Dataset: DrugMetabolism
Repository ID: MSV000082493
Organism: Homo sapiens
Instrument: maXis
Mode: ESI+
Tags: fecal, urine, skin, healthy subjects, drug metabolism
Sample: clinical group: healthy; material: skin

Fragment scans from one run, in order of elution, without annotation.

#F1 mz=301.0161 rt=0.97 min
221.0582[100%]
186.0882[37%]
223.0551[34%]
301.0138[16%]
222.0626[14%]
157.0802[11%]
205.0367[6%]
169.0165[5%]
185.0866[5%]
171.0112[4%]
229.9570[4%]
223.9701[4%]
160.0847[3%]
99.0794[3%]
235.0261[3%]
249.0666[3%]
203.0259[3%]
258.0108[3%]
299.1378[3%]
123.0343[3%]
189.1210[3%]
282.9521[3%]
120.9625[3%]
204.0328[3%]
237.8745[3%]
299.2604[3%]
266.0672[2%]

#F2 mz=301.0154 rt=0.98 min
221.0581[100%]
186.0874[17%]
222.0610[13%]
301.0182[11%]
223.0596[10%]
185.0806[4%]
105.0275[4%]
155.0604[3%]
159.0721[3%]
157.0816[3%]
208.0183[3%]

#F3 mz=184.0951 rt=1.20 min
159.9675[100%]
141.9564[68%]
139.0670[16%]
179.0001[11%]
137.1041[10%]
105.0251[10%]
107.0473[9%]
141.0621[9%]
93.0667[9%]
125.9564[9%]
177.9743[8%]
125.0339[7%]
125.0546[7%]
137.0589[7%]
130.9570[6%]
99.9435[6%]
141.0438[6%]
148.9725[6%]
124.9551[5%]
132.9613[5%]

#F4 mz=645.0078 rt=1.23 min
622.0258[100%]
523.0145[82%]
448.3538[76%]
449.1075[69%]
425.0070[67%]
467.8703[67%]
428.9655[64%]
498.1568[62%]
533.2142[62%]
226.0875[60%]
518.9120[56%]
149.0595[51%]
447.9196[51%]
316.1296[49%]
338.1094[49%]
333.1625[47%]
197.0030[44%]
286.8764[44%]
337.1007[44%]
299.1272[42%]
376.9393[42%]
472.8929[42%]
602.0139[42%]
536.8421[40%]
476.0313[36%]
578.1294[36%]
588.7423[36%]

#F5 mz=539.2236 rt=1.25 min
337.1076[100%]
225.1120[79%]
338.1025[18%]
230.0707[12%]
365.1259[11%]
164.9220[11%]
487.5681[9%]
410.0298[9%]
498.5417[8%]
409.0736[8%]
494.0405[8%]
281.1460[7%]
226.0396[7%]
326.9583[7%]
337.0441[7%]
95.0811[7%]
423.9143[7%]
485.1930[7%]
226.0762[6%]
477.1692[6%]
349.1567[6%]
396.9525[6%]
404.0726[6%]
181.0826[6%]
438.8675[6%]
492.4727[6%]
355.0984[5%]
366.1346[5%]

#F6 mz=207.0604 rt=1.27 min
207.0628[100%]
105.0290[13%]
102.9646[10%]
83.0430[10%]
128.0607[9%]
188.1042[9%]
95.0824[7%]
173.0465[7%]
146.0496[6%]
141.0137[6%]
171.0589[6%]
167.0395[5%]

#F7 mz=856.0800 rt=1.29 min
235.0581[100%]
233.0810[57%]
644.0076[47%]
645.0358[29%]
237.0789[12%]
234.0810[12%]
461.0121[10%]
570.9539[10%]
568.5042[9%]
625.8488[9%]
575.9619[8%]
679.9387[8%]
512.4299[8%]
541.5697[7%]
744.3881[7%]
403.0710[7%]
469.9536[7%]
237.1110[7%]
476.4948[7%]
571.1370[6%]
639.4621[6%]
468.9177[6%]
508.8849[6%]
804.6234[6%]
840.8742[6%]
395.0772[5%]
504.6966[5%]
635.0512[5%]

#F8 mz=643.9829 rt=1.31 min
415.9847[100%]
337.1031[93%]
529.8981[93%]
365.1370[78%]
285.0734[70%]
640.9967[61%]
470.5144[59%]
258.0198[57%]
307.9984[57%]
278.0772[54%]
501.9958[54%]
392.9544[52%]
449.7628[52%]
641.4781[50%]
216.0041[48%]
417.8949[48%]
468.0469[46%]
445.9993[43%]
454.0554[43%]
309.1271[41%]
369.9956[41%]
399.0564[41%]
487.0872[41%]
284.0223[39%]
364.9756[39%]
366.9973[39%]
406.7944[37%]
567.0586[35%]

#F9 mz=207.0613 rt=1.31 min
207.0620[100%]
143.0661[8%]
95.0812[6%]
197.0107[6%]
89.0529[6%]
189.0598[5%]
113.0562[5%]

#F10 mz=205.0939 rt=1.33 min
188.0698[100%]
159.0879[21%]
153.0259[16%]
146.0549[14%]
105.0290[12%]
181.0593[8%]
125.0540[8%]
162.9988[7%]
81.0311[6%]
181.0409[6%]
179.1021[6%]
144.0771[6%]
90.9388[5%]
192.9839[5%]
200.9823[5%]
142.9446[5%]
177.0454[5%]
189.0776[5%]

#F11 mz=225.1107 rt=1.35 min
225.1083[100%]
188.0274[11%]
208.0555[10%]
160.9905[9%]
183.0647[9%]
201.0805[8%]
105.0260[8%]
159.9560[8%]
191.1053[8%]
185.9880[7%]
140.9862[7%]
84.9536[7%]
203.9396[7%]
147.1037[6%]
181.0337[6%]
163.1095[6%]
196.9953[6%]
141.9532[5%]

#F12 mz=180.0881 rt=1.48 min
171.0852[100%]
180.0896[62%]
162.0775[18%]
163.0916[14%]
118.0421[11%]
144.0596[8%]
172.0877[8%]
107.0818[7%]
125.0913[7%]
95.9672[7%]
105.0310[6%]
155.0290[6%]
144.1115[6%]

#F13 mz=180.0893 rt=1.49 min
171.0827[100%]
180.0896[46%]
144.0608[16%]
162.0806[10%]
143.0975[7%]
125.0932[7%]
117.0350[6%]
161.0577[6%]
166.0697[6%]
175.9819[6%]
171.1318[5%]
137.0546[4%]
84.9612[3%]
163.0728[3%]

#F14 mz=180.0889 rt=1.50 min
171.0837[100%]
180.0886[91%]
143.1050[14%]
162.0799[12%]
175.0557[4%]
154.0546[3%]
153.0084[3%]
159.0817[3%]
172.0862[3%]
125.0921[3%]
168.0865[3%]
118.0476[2%]
172.9421[2%]
121.0358[2%]
174.0451[2%]
177.0419[2%]

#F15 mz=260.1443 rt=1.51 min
180.0885[100%]
171.0841[54%]
143.1031[21%]
217.0742[12%]
199.0619[10%]
162.0762[7%]
235.0831[7%]
218.0782[7%]
182.0822[7%]
125.0904[6%]
173.0817[5%]
181.0922[5%]
132.1006[4%]
181.0566[4%]
106.0359[4%]
191.0231[3%]
85.0610[3%]
136.9445[3%]
189.0957[3%]
231.0171[3%]
124.0836[3%]
183.1275[3%]
233.0412[3%]
172.2176[3%]
205.9861[2%]
219.0288[2%]
199.0375[2%]
236.9553[2%]

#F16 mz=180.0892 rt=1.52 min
171.0842[100%]
180.0890[69%]
143.1036[13%]
125.0960[7%]
162.0786[6%]
161.0537[3%]
85.0642[3%]
145.0145[3%]
175.7968[2%]
101.0900[2%]

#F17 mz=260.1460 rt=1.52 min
180.0896[100%]
171.0837[49%]
143.1040[20%]
217.0733[10%]
125.0931[10%]
162.0770[8%]
231.0790[8%]
235.0854[6%]
144.0642[6%]
181.0942[4%]
183.9788[3%]
188.9837[3%]
212.9461[3%]
172.0878[3%]
162.1522[3%]
189.0956[3%]
160.9904[3%]
120.9576[2%]
154.9699[2%]
241.0259[2%]
86.9509[2%]
179.0079[2%]
218.0877[2%]
146.0131[2%]

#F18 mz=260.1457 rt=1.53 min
180.0889[100%]
171.0837[41%]
143.1040[16%]
217.0728[10%]
181.0910[9%]
235.0814[6%]
231.0854[4%]
199.0620[4%]
162.0818[4%]
107.0826[3%]
243.0290[3%]
172.0846[3%]
180.9439[2%]
187.0963[2%]
125.0977[2%]

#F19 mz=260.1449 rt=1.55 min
180.0883[100%]
171.0827[41%]
143.1010[25%]
243.0302[14%]
217.0720[13%]
182.0906[6%]
199.0694[6%]
197.0097[5%]
135.0523[5%]
170.0616[5%]
218.0748[4%]
231.0810[4%]
170.9723[4%]
235.0839[4%]
134.9709[4%]
157.9805[4%]
152.0590[4%]
181.0787[4%]
234.0413[4%]
125.0928[3%]
154.9297[3%]
181.0500[3%]
196.9692[3%]
184.0670[3%]
90.9418[3%]
233.0149[3%]
253.0403[3%]

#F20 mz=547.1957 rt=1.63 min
337.1045[100%]
338.1109[13%]
233.0830[13%]
137.0606[5%]
276.9573[4%]
369.9857[3%]
430.1028[3%]
365.1388[3%]
397.0323[3%]
455.2953[3%]
490.0190[3%]
389.0384[3%]
404.0389[3%]
243.1558[3%]
265.0674[3%]
407.0328[3%]
149.0495[3%]
337.4169[3%]
435.9858[3%]
316.1128[2%]
389.0772[2%]
511.8751[2%]
267.0825[2%]
312.9367[2%]
380.0366[2%]
490.9495[2%]
545.1605[2%]
343.8452[2%]

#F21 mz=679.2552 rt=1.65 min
365.1348[100%]
337.1049[48%]
366.1414[30%]
338.1078[19%]
367.1445[7%]
481.0292[6%]
647.0061[6%]
335.9617[6%]
335.1995[5%]
579.1115[5%]
580.0851[5%]
588.5311[4%]
368.1026[4%]
462.9388[4%]
368.6687[3%]
422.9732[3%]
469.0720[3%]
579.5575[3%]
144.1069[3%]
261.9839[3%]
375.0654[3%]
480.0016[3%]
293.0104[3%]
388.8532[3%]
496.9609[3%]
340.1067[3%]
485.1055[3%]
241.0597[3%]

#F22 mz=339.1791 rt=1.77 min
337.1042[100%]
181.0813[46%]
183.0940[3%]
182.0864[3%]

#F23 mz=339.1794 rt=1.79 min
337.1060[100%]
181.0806[32%]
182.0835[3%]
183.0964[3%]

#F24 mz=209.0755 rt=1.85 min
209.0773[100%]
149.0570[21%]
191.1055[10%]
148.0322[9%]
86.1010[8%]
125.9786[7%]
199.1029[6%]
133.0146[6%]
87.0772[6%]
109.0259[6%]
151.0367[6%]
185.9708[6%]
105.0345[5%]
149.0321[5%]
170.0746[5%]
188.1066[5%]
87.0365[5%]
167.0748[5%]
109.0562[4%]
163.1088[4%]

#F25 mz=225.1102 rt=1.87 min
225.1097[100%]
203.0580[20%]
192.0653[19%]
97.0710[12%]
158.0220[11%]
203.0163[11%]
150.0361[9%]
207.0673[9%]
107.0815[8%]
139.1132[8%]
88.9276[7%]
165.0054[7%]
154.9468[7%]
95.0790[7%]
121.0603[7%]
170.0808[7%]
183.0685[7%]
206.0735[7%]
201.0201[7%]
155.9912[6%]
175.0023[6%]
181.1369[6%]
190.9676[6%]
191.0150[6%]
208.9753[5%]
111.9821[5%]
137.0558[5%]
208.0676[5%]

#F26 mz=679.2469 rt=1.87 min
365.1373[100%]
337.1075[49%]
366.1382[22%]
367.1414[7%]
337.0560[6%]
338.1028[5%]
515.9875[5%]
515.6099[4%]
365.0893[4%]
507.1112[4%]
599.6091[4%]
644.8430[4%]
487.6902[4%]
594.1962[3%]
677.1867[3%]
612.9201[3%]
149.0565[3%]
430.0251[3%]
469.0832[3%]
494.5334[3%]
283.0612[3%]
643.0967[3%]
399.8679[3%]
472.4925[3%]
508.9424[3%]
600.8865[3%]
633.2568[3%]
243.0578[3%]

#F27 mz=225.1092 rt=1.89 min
225.1119[100%]
190.9584[11%]
192.0571[9%]
138.0242[7%]
169.9871[7%]
109.0600[7%]
183.0359[6%]
207.1201[6%]
218.9983[6%]
123.0716[6%]
149.1248[5%]
185.0071[5%]
209.1505[5%]
207.0859[5%]
214.0912[5%]
191.0243[4%]
196.1389[4%]

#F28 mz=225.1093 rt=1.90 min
225.1109[100%]
109.0605[13%]
136.9279[10%]
208.1330[9%]
195.0108[7%]
159.9676[7%]
203.0509[7%]
123.0750[6%]
192.0607[6%]
212.9905[6%]
157.0307[6%]
139.1111[5%]

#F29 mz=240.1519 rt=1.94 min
89.0565[100%]
133.0830[73%]
195.1284[20%]
151.0949[19%]
155.0703[14%]
163.0762[10%]
123.0394[9%]
195.0679[9%]
173.0802[9%]
98.0669[9%]
135.1215[8%]
114.9439[8%]
167.0587[8%]
211.0536[8%]
124.0444[7%]
195.1556[7%]
195.1743[7%]
202.0620[7%]
151.0753[6%]
179.0698[6%]
197.8861[6%]
133.0261[6%]
163.1048[6%]
212.9548[5%]
207.0204[5%]
218.0425[5%]
168.0335[5%]
221.1151[5%]

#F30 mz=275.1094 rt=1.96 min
275.1088[100%]
229.0701[11%]
231.0473[10%]
228.0688[9%]
97.0939[9%]
240.0864[8%]
158.0583[8%]
223.1334[8%]
148.9962[7%]
198.9568[7%]
257.0955[7%]
187.0678[7%]
105.0270[6%]
